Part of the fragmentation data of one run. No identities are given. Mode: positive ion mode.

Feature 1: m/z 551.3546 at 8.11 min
120.968 <2>
186.087 <3>
199.100 <2>
341.306 <2>
342.316 <3>
443.249 <2>
461.258 <9>
465.246 <2>
526.990 <2>
537.008 <2>
537.524 <2>
548.294 <15>
549.315 <4>
551.355 <100>

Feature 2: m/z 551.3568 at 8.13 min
154.944 <3>
184.072 <7>
228.950 <3>
341.303 <4>
431.817 <2>
461.267 <11>
465.248 <2>
524.366 <4>
528.509 <3>
548.249 <3>
548.301 <22>
548.366 <10>
549.303 <7>
551.356 <100>

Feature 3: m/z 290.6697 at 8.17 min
81.072 <35>
95.089 <40>
106.052 <42>
112.993 <85>
114.995 <39>
124.994 <50>
169.046 <35>
171.017 <53>
180.083 <48>
184.077 <100>
256.021 <60>
266.945 <37>
282.169 <52>
289.164 <40>

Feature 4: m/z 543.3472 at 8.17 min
86.098 <5>
104.107 <65>
146.982 <7>
184.073 <9>
198.973 <4>
341.307 <17>
477.230 <4>
487.281 <68>
488.282 <11>
506.364 <7>
507.359 <6>
513.809 <5>
514.308 <4>
543.347 <100>

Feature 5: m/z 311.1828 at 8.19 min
95.087 <37>
104.105 <35>
167.042 <34>
184.075 <93>
199.944 <34>
214.941 <36>
240.102 <72>
256.001 <100>
258.000 <35>
259.013 <38>
267.262 <57>
274.016 <48>
299.159 <38>
308.169 <97>

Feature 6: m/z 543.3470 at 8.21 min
102.056 <5>
104.108 <68>
105.109 <6>
146.984 <8>
184.078 <10>
198.971 <8>
341.301 <16>
344.159 <6>
477.233 <9>
487.280 <100>
488.285 <22>
506.363 <8>
513.809 <8>
543.349 <94>

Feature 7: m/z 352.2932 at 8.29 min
90.981 <5>
96.080 <9>
125.003 <6>
160.080 <7>
171.180 <5>
184.074 <100>
238.183 <6>
264.270 <77>
265.268 <18>
294.229 <5>
331.307 <8>
343.290 <13>
343.787 <16>
344.797 <6>

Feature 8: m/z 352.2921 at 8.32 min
123.117 <7>
125.000 <8>
173.131 <7>
184.074 <100>
185.074 <14>
243.211 <11>
261.226 <8>
264.270 <63>
265.271 <18>
266.293 <6>
299.112 <7>
310.691 <6>
343.288 <24>
343.791 <12>

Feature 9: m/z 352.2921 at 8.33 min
124.996 <17>
133.084 <10>
184.074 <100>
186.077 <8>
249.983 <8>
250.116 <9>
261.212 <14>
264.271 <61>
265.271 <26>
266.278 <8>
331.308 <8>
338.978 <13>
343.284 <34>
344.285 <12>

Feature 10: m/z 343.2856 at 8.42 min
85.078 <10>
93.069 <10>
107.094 <11>
153.994 <9>
184.075 <100>
264.270 <39>
265.270 <15>
266.042 <10>
283.258 <9>
328.243 <15>
341.193 <13>
341.267 <50>
341.300 <13>
343.288 <33>

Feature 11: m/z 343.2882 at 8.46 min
86.100 <16>
105.002 <25>
125.000 <48>
136.930 <14>
158.907 <21>
184.074 <100>
197.223 <17>
240.267 <46>
264.238 <21>
264.270 <51>
265.276 <31>
327.236 <21>
341.265 <37>
343.290 <36>

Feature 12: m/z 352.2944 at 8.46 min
86.097 <6>
119.062 <4>
151.097 <4>
177.144 <4>
184.074 <100>
185.080 <5>
239.239 <5>
256.266 <4>
264.269 <83>
265.275 <11>
343.287 <34>
343.789 <19>
344.296 <7>
350.135 <4>

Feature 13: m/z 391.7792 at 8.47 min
135.078 <19>
162.946 <22>
184.074 <50>
264.272 <29>
348.247 <17>
362.263 <13>
362.766 <34>
371.266 <100>
371.739 <15>
371.769 <32>
380.271 <51>
380.768 <31>
381.285 <17>
389.273 <19>

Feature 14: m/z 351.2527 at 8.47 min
124.999 <4>
184.074 <47>
224.177 <3>
256.266 <5>
264.270 <35>
265.273 <10>
330.805 <2>
343.283 <17>
343.792 <7>
348.750 <2>
349.189 <3>
349.245 <4>
349.298 <3>
351.252 <100>

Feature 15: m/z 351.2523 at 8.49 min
149.015 <3>
184.075 <64>
239.243 <3>
256.266 <3>
264.270 <36>
287.151 <3>
308.251 <3>
312.208 <3>
315.253 <5>
343.287 <22>
343.790 <9>
348.742 <3>
349.244 <8>
351.251 <100>

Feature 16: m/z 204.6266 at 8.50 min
97.105 <10>
100.987 <6>
101.995 <11>
130.997 <8>
135.121 <13>
146.027 <7>
149.012 <22>
167.021 <23>
168.027 <8>
174.867 <7>
184.122 <15>
193.119 <100>
194.119 <10>
202.126 <15>

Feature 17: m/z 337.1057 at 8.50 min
95.084 <10>
107.089 <11>
151.101 <11>
184.074 <21>
186.987 <10>
187.013 <11>
228.160 <11>
240.043 <14>
255.930 <15>
308.163 <10>
309.987 <14>
329.886 <14>
335.211 <11>
337.104 <100>

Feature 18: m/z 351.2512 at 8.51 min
86.097 <4>
125.003 <5>
184.074 <65>
185.089 <3>
239.232 <4>
256.272 <5>
264.268 <45>
265.273 <7>
312.207 <3>
342.695 <3>
343.286 <18>
343.787 <13>
349.182 <6>
351.252 <100>

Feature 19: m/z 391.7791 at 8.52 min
103.972 <11>
162.943 <11>
184.076 <51>
198.968 <19>
216.976 <12>
264.270 <12>
362.217 <9>
371.270 <100>
371.764 <33>
372.263 <11>
380.273 <43>
380.775 <19>
389.272 <27>
390.266 <10>

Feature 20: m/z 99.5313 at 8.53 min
87.005 <39>
88.022 <21>
97.012 <100>
97.082 <12>

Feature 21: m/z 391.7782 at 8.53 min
154.947 <10>
162.949 <15>
180.955 <12>
184.072 <11>
258.039 <11>
264.269 <11>
363.266 <10>
364.110 <10>
371.268 <100>
371.770 <52>
372.279 <13>
380.271 <58>
380.783 <17>
389.253 <10>

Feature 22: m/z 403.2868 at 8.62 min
115.082 <20>
143.090 <28>
184.071 <66>
193.051 <17>
255.021 <17>
311.242 <37>
370.746 <19>
371.240 <29>
389.265 <43>
389.754 <35>
390.256 <27>
390.758 <19>
401.264 <46>
403.282 <100>

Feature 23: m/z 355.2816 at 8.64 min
85.104 <21>
137.113 <17>
184.075 <98>
185.079 <12>
197.115 <14>
245.227 <19>
265.273 <43>
266.247 <12>
283.191 <13>
302.853 <11>
322.941 <11>
331.305 <14>
343.791 <14>
355.285 <100>

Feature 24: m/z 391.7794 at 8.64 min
180.956 <14>
184.072 <31>
198.968 <26>
264.265 <24>
362.076 <20>
362.236 <15>
362.267 <23>
371.262 <100>
371.764 <51>
372.266 <26>
380.272 <62>
380.768 <16>
382.317 <12>
389.275 <19>

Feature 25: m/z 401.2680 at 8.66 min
184.076 <37>
211.151 <14>
277.083 <16>
323.168 <13>
371.246 <14>
378.752 <16>
380.756 <26>
381.247 <26>
387.760 <30>
388.264 <14>
389.258 <52>
390.261 <28>
399.315 <66>
401.263 <100>

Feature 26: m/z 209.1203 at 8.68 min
79.056 <11>
81.072 <9>
86.971 <10>
109.094 <12>
131.003 <15>
146.009 <10>
149.011 <22>
150.066 <10>
153.074 <10>
161.135 <9>
172.102 <17>
175.134 <9>
185.143 <14>
209.119 <100>

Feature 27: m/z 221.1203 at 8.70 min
79.055 <4>
98.977 <4>
105.069 <6>
129.072 <4>
131.007 <7>
131.083 <7>
139.007 <4>
139.074 <4>
149.014 <12>
150.017 <7>
153.076 <4>
180.077 <4>
193.097 <5>
221.119 <100>

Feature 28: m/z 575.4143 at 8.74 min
104.105 <3>
184.072 <5>
198.971 <2>
264.270 <5>
371.271 <8>
371.766 <3>
380.271 <10>
380.783 <3>
389.274 <4>
426.703 <2>
572.398 <11>
572.904 <9>
573.396 <3>
575.415 <100>

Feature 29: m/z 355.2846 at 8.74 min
98.988 <18>
99.061 <11>
184.041 <11>
184.073 <100>
185.077 <31>
197.155 <10>
221.123 <19>
265.245 <12>
265.272 <19>
285.111 <14>
303.127 <15>
307.668 <15>
331.304 <50>
343.794 <17>

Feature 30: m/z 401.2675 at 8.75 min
184.073 <8>
311.233 <3>
379.256 <5>
379.763 <2>
380.256 <4>
380.768 <4>
388.255 <4>
389.260 <15>
390.251 <4>
398.764 <5>
399.265 <4>
399.309 <12>
399.761 <4>
401.267 <100>

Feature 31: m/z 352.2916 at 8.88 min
86.098 <6>
124.999 <6>
184.046 <10>
184.074 <100>
185.078 <8>
222.974 <5>
239.237 <8>
264.270 <78>
265.267 <11>
313.297 <8>
331.289 <10>
343.294 <27>
343.784 <9>
344.294 <5>

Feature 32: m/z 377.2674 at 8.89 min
97.067 <16>
133.088 <13>
163.147 <14>
172.959 <13>
174.990 <13>
187.107 <22>
318.170 <13>
341.172 <25>
342.179 <23>
343.871 <14>
349.368 <22>
357.195 <13>
375.296 <14>
377.270 <100>

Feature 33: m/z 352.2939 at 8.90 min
89.041 <4>
95.088 <4>
124.999 <7>
151.098 <3>
184.075 <100>
185.081 <7>
256.257 <6>
263.234 <5>
264.268 <52>
265.272 <10>
266.283 <4>
343.286 <9>
343.748 <5>
343.796 <11>

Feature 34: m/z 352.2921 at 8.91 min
86.097 <7>
124.999 <21>
184.044 <6>
184.075 <100>
185.074 <9>
239.241 <8>
256.240 <5>
256.268 <6>
264.269 <89>
265.276 <10>
331.298 <4>
343.292 <26>
343.790 <18>
344.792 <6>

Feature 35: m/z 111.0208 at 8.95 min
78.000 <18>
79.019 <10>
87.004 <20>
88.005 <26>
88.022 <25>
89.002 <11>
97.010 <100>
97.031 <19>
98.008 <24>
99.015 <36>
100.012 <25>
106.014 <76>
108.017 <11>
109.018 <58>

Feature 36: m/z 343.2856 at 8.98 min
86.096 <12>
97.100 <9>
184.075 <100>
186.086 <7>
224.144 <8>
227.829 <7>
229.059 <7>
240.216 <7>
264.267 <66>
268.951 <13>
322.273 <7>
337.876 <15>
341.228 <13>
343.284 <16>

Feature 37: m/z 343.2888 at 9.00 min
105.109 <9>
125.000 <24>
130.994 <9>
143.006 <11>
184.074 <100>
185.078 <20>
218.996 <12>
264.273 <35>
265.271 <15>
265.300 <14>
300.286 <10>
313.328 <13>
333.882 <9>
341.185 <11>

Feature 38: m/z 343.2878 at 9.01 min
97.102 <7>
109.104 <7>
184.074 <100>
217.030 <8>
222.965 <8>
224.169 <8>
264.268 <66>
265.231 <7>
265.274 <6>
266.274 <9>
301.141 <7>
318.176 <6>
341.267 <9>
343.291 <28>

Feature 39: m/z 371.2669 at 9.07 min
107.084 <11>
136.933 <9>
162.949 <10>
180.961 <18>
198.967 <17>
216.914 <12>
264.263 <9>
276.123 <11>
340.816 <14>
355.069 <26>
355.834 <12>
362.261 <11>
369.311 <11>
371.269 <100>

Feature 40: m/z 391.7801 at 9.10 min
162.944 <10>
198.969 <13>
258.035 <12>
331.199 <10>
362.273 <10>
371.266 <100>
371.769 <57>
372.273 <23>
380.238 <11>
380.274 <92>
380.769 <13>
381.273 <19>
389.276 <16>
391.780 <9>

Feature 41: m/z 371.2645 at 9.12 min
153.055 <13>
162.948 <18>
184.076 <9>
193.949 <11>
216.981 <53>
253.140 <14>
258.901 <10>
264.265 <13>
265.267 <9>
276.053 <17>
359.706 <10>
362.262 <24>
369.264 <13>
371.267 <100>

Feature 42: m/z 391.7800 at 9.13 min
95.090 <14>
118.921 <12>
162.950 <15>
180.961 <20>
198.966 <12>
239.147 <10>
264.271 <14>
362.269 <32>
371.226 <16>
371.264 <100>
371.765 <49>
380.267 <43>
380.776 <19>
384.879 <9>

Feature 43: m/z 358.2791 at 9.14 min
76.023 <9>
87.027 <11>
109.065 <10>
118.089 <8>
240.160 <9>
264.268 <15>
269.243 <10>
270.900 <9>
312.274 <18>
313.284 <10>
338.338 <16>
341.251 <18>
346.241 <9>
358.276 <100>

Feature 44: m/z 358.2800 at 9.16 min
101.043 <13>
102.040 <13>
118.965 <11>
199.006 <16>
254.279 <16>
254.302 <12>
275.163 <13>
311.993 <13>
312.204 <14>
312.271 <17>
313.141 <13>
338.345 <40>
347.173 <12>
358.279 <100>

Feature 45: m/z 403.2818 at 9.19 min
184.076 <21>
258.005 <6>
269.957 <6>
311.189 <6>
358.997 <7>
371.240 <6>
381.247 <8>
385.253 <8>
389.254 <17>
389.752 <14>
390.254 <11>
391.260 <12>
401.308 <9>
403.282 <100>

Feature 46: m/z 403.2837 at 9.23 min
163.003 <6>
184.069 <14>
191.189 <9>
210.125 <12>
259.856 <9>
262.980 <7>
338.173 <7>
372.244 <10>
372.757 <8>
380.243 <11>
383.261 <8>
389.762 <21>
401.282 <21>
403.282 <100>

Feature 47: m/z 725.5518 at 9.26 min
86.096 <16>
146.979 <22>
184.072 <92>
264.273 <35>
274.099 <17>
292.098 <22>
361.273 <29>
364.264 <18>
542.495 <39>
583.505 <19>
666.483 <48>
667.484 <17>
722.548 <27>
725.556 <100>

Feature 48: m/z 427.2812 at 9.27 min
81.072 <10>
112.999 <10>
119.087 <12>
133.068 <9>
135.119 <13>
136.918 <8>
193.055 <8>
249.987 <8>
308.155 <12>
345.222 <8>
367.200 <9>
367.225 <10>
368.206 <11>
427.286 <100>

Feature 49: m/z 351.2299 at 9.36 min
81.072 <4>
85.103 <5>
149.133 <5>
151.040 <3>
165.160 <4>
184.046 <9>
184.074 <85>
185.077 <12>
264.271 <37>
265.259 <4>
313.294 <4>
343.288 <35>
349.245 <4>
351.230 <100>

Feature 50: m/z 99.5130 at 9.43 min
88.008 <100>
97.011 <81>
97.030 <28>
98.006 <16>

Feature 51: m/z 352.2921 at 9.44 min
77.004 <5>
107.053 <5>
125.002 <5>
184.074 <100>
209.158 <4>
239.238 <6>
264.268 <82>
328.151 <4>
331.310 <6>
339.215 <4>
343.287 <19>
343.792 <14>
344.277 <5>
350.213 <8>

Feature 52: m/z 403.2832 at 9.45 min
184.074 <12>
205.026 <3>
224.045 <3>
294.827 <3>
343.196 <7>
361.211 <8>
363.168 <3>
371.252 <3>
380.242 <6>
389.229 <3>
389.248 <3>
390.751 <3>
401.277 <5>
403.281 <100>

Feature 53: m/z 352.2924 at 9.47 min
109.105 <5>
165.053 <5>
166.072 <5>
184.073 <74>
185.072 <6>
236.083 <5>
240.242 <5>
264.270 <100>
265.270 <13>
266.283 <5>
313.302 <5>
331.313 <5>
343.296 <15>
343.789 <9>

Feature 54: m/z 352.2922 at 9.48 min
125.001 <7>
184.075 <100>
185.068 <5>
239.238 <8>
256.266 <9>
264.269 <59>
265.242 <4>
265.271 <16>
331.293 <6>
332.293 <5>
337.212 <9>
339.222 <11>
343.287 <32>
343.783 <8>

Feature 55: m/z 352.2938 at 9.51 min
103.074 <5>
124.999 <13>
151.118 <4>
184.009 <5>
184.033 <6>
184.073 <100>
224.174 <4>
264.269 <65>
265.277 <6>
313.291 <4>
315.763 <4>
331.306 <15>
343.289 <30>
343.791 <15>

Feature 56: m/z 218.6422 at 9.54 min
81.069 <6>
95.084 <14>
121.101 <6>
130.992 <10>
131.002 <12>
137.129 <7>
149.016 <30>
167.024 <27>
176.956 <7>
177.167 <6>
197.965 <7>
198.126 <10>
207.134 <100>
216.136 <11>

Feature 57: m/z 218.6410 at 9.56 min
93.065 <5>
111.124 <12>
119.003 <5>
121.103 <9>
131.002 <14>
149.011 <22>
149.136 <14>
167.024 <15>
196.958 <5>
198.131 <20>
207.133 <100>
208.126 <7>
216.139 <12>
217.049 <5>

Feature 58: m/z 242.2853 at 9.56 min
131.007 <4>
153.005 <5>
216.126 <8>
223.045 <4>
223.134 <13>
223.164 <7>
226.933 <2>
238.914 <5>
242.287 <100>

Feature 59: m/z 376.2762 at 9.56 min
109.103 <8>
149.133 <8>
163.147 <9>
207.130 <13>
223.051 <15>
247.243 <19>
265.257 <13>
337.162 <10>
339.149 <9>
339.218 <17>
339.292 <10>
357.238 <13>
357.305 <15>
376.275 <100>

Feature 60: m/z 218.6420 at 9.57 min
81.072 <5>
109.103 <6>
121.100 <12>
131.005 <12>
135.114 <6>
149.015 <20>
167.025 <19>
186.991 <6>
198.130 <6>
198.789 <6>
207.134 <100>
207.852 <5>
209.127 <7>
216.141 <32>

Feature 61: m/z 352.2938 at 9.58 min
125.000 <6>
129.075 <3>
184.074 <100>
240.242 <3>
256.258 <4>
264.270 <45>
265.129 <3>
265.274 <10>
304.999 <4>
331.303 <6>
343.286 <22>
343.769 <4>
343.804 <3>
344.285 <3>

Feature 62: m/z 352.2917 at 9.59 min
86.096 <5>
124.999 <5>
149.100 <5>
184.074 <100>
185.074 <9>
239.253 <4>
256.265 <6>
264.269 <62>
265.273 <12>
288.761 <4>
331.293 <4>
331.310 <5>
343.288 <22>
343.788 <4>

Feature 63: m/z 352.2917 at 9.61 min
95.090 <6>
111.119 <6>
125.000 <29>
166.061 <6>
184.074 <100>
200.044 <6>
203.134 <8>
264.269 <76>
265.271 <10>
301.733 <6>
331.303 <7>
343.288 <31>
343.782 <8>
344.260 <8>

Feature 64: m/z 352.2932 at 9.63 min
86.101 <5>
105.050 <5>
124.999 <4>
184.074 <100>
239.249 <8>
264.270 <49>
265.279 <12>
287.130 <4>
313.296 <7>
331.275 <6>
331.314 <7>
343.285 <20>
343.786 <4>
344.204 <4>

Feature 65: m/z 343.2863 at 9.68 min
104.108 <11>
124.997 <14>
179.183 <9>
184.049 <11>
184.074 <100>
185.077 <17>
264.269 <63>
265.262 <9>
269.927 <8>
277.062 <9>
298.847 <9>
318.879 <9>
341.256 <29>
343.282 <10>

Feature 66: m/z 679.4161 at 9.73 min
104.106 <3>
125.005 <4>
184.075 <96>
185.082 <5>
220.189 <4>
283.333 <4>
383.254 <3>
553.253 <5>
581.171 <3>
629.544 <3>
641.162 <3>
676.420 <4>
677.402 <6>
679.421 <100>

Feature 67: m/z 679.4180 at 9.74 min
109.100 <4>
149.101 <4>
169.007 <4>
184.075 <100>
186.081 <4>
219.173 <7>
365.081 <5>
390.242 <4>
399.248 <4>
626.531 <4>
644.336 <4>
647.405 <5>
677.404 <9>
679.421 <90>

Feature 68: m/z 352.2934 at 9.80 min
82.065 <7>
96.082 <6>
125.001 <9>
131.088 <8>
135.083 <11>
184.076 <100>
256.260 <8>
264.267 <85>
265.272 <11>
298.996 <6>
315.252 <10>
331.309 <9>
343.284 <26>
343.789 <20>

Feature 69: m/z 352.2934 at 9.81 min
75.031 <6>
125.001 <14>
131.088 <4>
184.074 <100>
185.079 <7>
264.273 <61>
265.276 <14>
315.258 <5>
331.299 <11>
343.290 <36>
343.717 <6>
343.788 <11>
344.278 <6>
349.319 <5>

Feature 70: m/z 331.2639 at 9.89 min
105.067 <11>
110.105 <11>
131.085 <10>
149.060 <14>
166.985 <11>
167.107 <11>
184.893 <12>
205.133 <13>
249.195 <12>
261.185 <12>
271.239 <15>
329.102 <12>
329.244 <20>
331.268 <100>

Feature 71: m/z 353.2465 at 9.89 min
85.102 <6>
86.097 <7>
108.061 <6>
117.072 <5>
124.999 <10>
184.075 <100>
185.079 <6>
264.271 <46>
265.267 <8>
301.253 <5>
313.289 <10>
343.287 <28>
343.798 <9>
353.251 <37>

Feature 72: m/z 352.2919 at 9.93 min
81.063 <16>
85.106 <12>
98.985 <10>
117.074 <12>
147.090 <13>
184.074 <100>
184.158 <11>
239.250 <16>
264.273 <96>
265.275 <16>
266.935 <12>
331.303 <13>
343.295 <19>
343.800 <22>

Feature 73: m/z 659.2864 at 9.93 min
152.071 <8>
184.071 <8>
274.089 <14>
292.096 <11>
311.117 <8>
318.058 <11>
389.247 <11>
405.030 <9>
405.914 <8>
423.379 <8>
490.790 <8>
552.731 <8>
616.993 <8>
659.284 <100>

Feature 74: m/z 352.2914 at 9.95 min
109.102 <6>
117.072 <14>
166.067 <7>
184.074 <100>
185.081 <10>
186.072 <6>
232.761 <6>
239.232 <9>
264.265 <79>
310.666 <6>
332.303 <6>
343.287 <10>
343.780 <17>
344.795 <7>

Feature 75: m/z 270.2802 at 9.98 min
80.945 <8>
158.879 <7>
186.947 <7>
221.154 <11>
223.160 <10>
223.897 <7>
270.280 <100>

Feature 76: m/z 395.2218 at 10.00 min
146.994 <29>
158.999 <32>
173.003 <30>
173.970 <23>
189.005 <54>
199.000 <33>
331.186 <38>
349.192 <42>
367.199 <100>
369.197 <49>
372.205 <47>
373.207 <30>
374.205 <24>
395.221 <37>

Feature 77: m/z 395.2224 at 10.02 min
174.991 <38>
189.005 <25>
191.000 <21>
191.019 <27>
199.029 <23>
331.178 <52>
349.191 <81>
351.185 <42>
367.197 <70>
372.205 <100>
373.211 <25>
375.205 <25>
390.216 <27>
395.225 <32>

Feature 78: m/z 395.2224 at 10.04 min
167.035 <19>
173.016 <19>
174.990 <33>
189.009 <49>
331.172 <24>
349.189 <83>
367.182 <19>
367.202 <22>
368.210 <24>
369.191 <30>
372.205 <100>
374.192 <19>
390.209 <19>
393.301 <28>

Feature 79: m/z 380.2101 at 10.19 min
132.993 <15>
142.991 <30>
165.017 <17>
174.992 <13>
185.009 <32>
199.023 <15>
274.822 <12>
297.151 <12>
339.185 <100>
341.178 <45>
352.774 <15>
357.200 <79>
358.200 <36>
359.192 <24>

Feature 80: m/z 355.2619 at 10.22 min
117.069 <3>
121.102 <4>
174.992 <4>
184.074 <13>
188.877 <4>
251.152 <4>
267.256 <4>
293.190 <6>
299.242 <5>
309.727 <4>
331.300 <12>
353.230 <4>
353.288 <11>
355.261 <100>

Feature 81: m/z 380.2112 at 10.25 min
174.988 <29>
185.011 <26>
186.990 <15>
189.005 <35>
195.072 <14>
199.027 <18>
201.036 <11>
203.024 <21>
337.159 <13>
339.184 <52>
341.180 <27>
357.192 <100>
358.205 <15>
359.195 <28>

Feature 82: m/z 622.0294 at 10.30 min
117.095 <7>
167.942 <7>
221.046 <5>
228.919 <6>
243.949 <7>
265.945 <5>
285.946 <5>
359.186 <5>
393.971 <6>
540.006 <9>
582.061 <5>
593.019 <5>
619.367 <12>
622.031 <100>

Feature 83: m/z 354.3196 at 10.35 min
99.060 <10>
113.079 <12>
117.075 <10>
125.134 <12>
131.087 <14>
184.074 <100>
264.268 <81>
313.291 <14>
331.302 <42>
340.662 <12>
343.288 <20>
343.791 <22>
344.292 <27>
354.316 <50>

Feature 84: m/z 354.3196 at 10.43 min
93.037 <17>
117.073 <18>
125.000 <24>
184.074 <100>
185.076 <12>
227.943 <12>
264.276 <33>
270.026 <11>
313.286 <15>
331.216 <11>
331.305 <64>
331.339 <11>
343.288 <22>
343.795 <16>

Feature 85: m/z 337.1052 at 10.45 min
162.914 <12>
182.162 <10>
198.898 <11>
244.949 <13>
246.135 <13>
282.837 <12>
296.285 <13>
298.272 <10>
318.364 <10>
333.908 <14>
335.127 <6>
335.233 <12>
335.347 <15>
337.107 <100>

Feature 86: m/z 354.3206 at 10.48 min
95.015 <7>
113.080 <6>
123.120 <7>
184.075 <100>
224.165 <7>
256.269 <15>
264.272 <33>
313.291 <13>
313.711 <6>
331.260 <8>
331.303 <35>
343.289 <10>
343.793 <30>
354.323 <17>

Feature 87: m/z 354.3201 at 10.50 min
115.965 <6>
117.072 <9>
124.999 <17>
167.106 <7>
178.038 <6>
184.073 <100>
239.237 <5>
240.210 <6>
264.271 <41>
315.253 <7>
331.317 <8>
343.292 <10>
343.790 <7>
354.316 <45>

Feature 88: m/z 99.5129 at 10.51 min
74.938 <50>
87.992 <83>
88.004 <98>
97.010 <100>

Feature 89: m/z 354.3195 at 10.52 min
75.027 <22>
77.003 <12>
86.098 <11>
125.000 <10>
127.096 <11>
184.075 <100>
264.271 <78>
264.311 <12>
265.273 <14>
277.093 <10>
331.304 <36>
343.799 <19>
344.789 <11>
354.323 <61>

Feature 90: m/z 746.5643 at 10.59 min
125.001 <7>
184.074 <100>
185.080 <7>
203.178 <3>
264.263 <3>
506.947 <3>
601.524 <8>
602.522 <11>
603.546 <5>
604.523 <3>
743.345 <3>
743.549 <5>
744.560 <21>
746.573 <46>

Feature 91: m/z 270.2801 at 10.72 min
84.073 <8>
85.101 <10>
157.104 <7>
212.913 <6>
251.098 <9>
267.877 <10>
270.283 <100>

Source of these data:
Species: Mus musculus
Instrument: Bruker impact HD (Q-TOF)
Preparation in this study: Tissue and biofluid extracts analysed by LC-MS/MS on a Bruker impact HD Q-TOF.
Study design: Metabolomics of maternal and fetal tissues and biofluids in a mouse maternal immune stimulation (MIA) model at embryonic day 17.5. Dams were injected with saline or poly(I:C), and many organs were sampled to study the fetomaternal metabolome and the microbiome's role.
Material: fetal intestine
Time: embryonic day 17.5
Treatment: saline (vehicle control)
Study: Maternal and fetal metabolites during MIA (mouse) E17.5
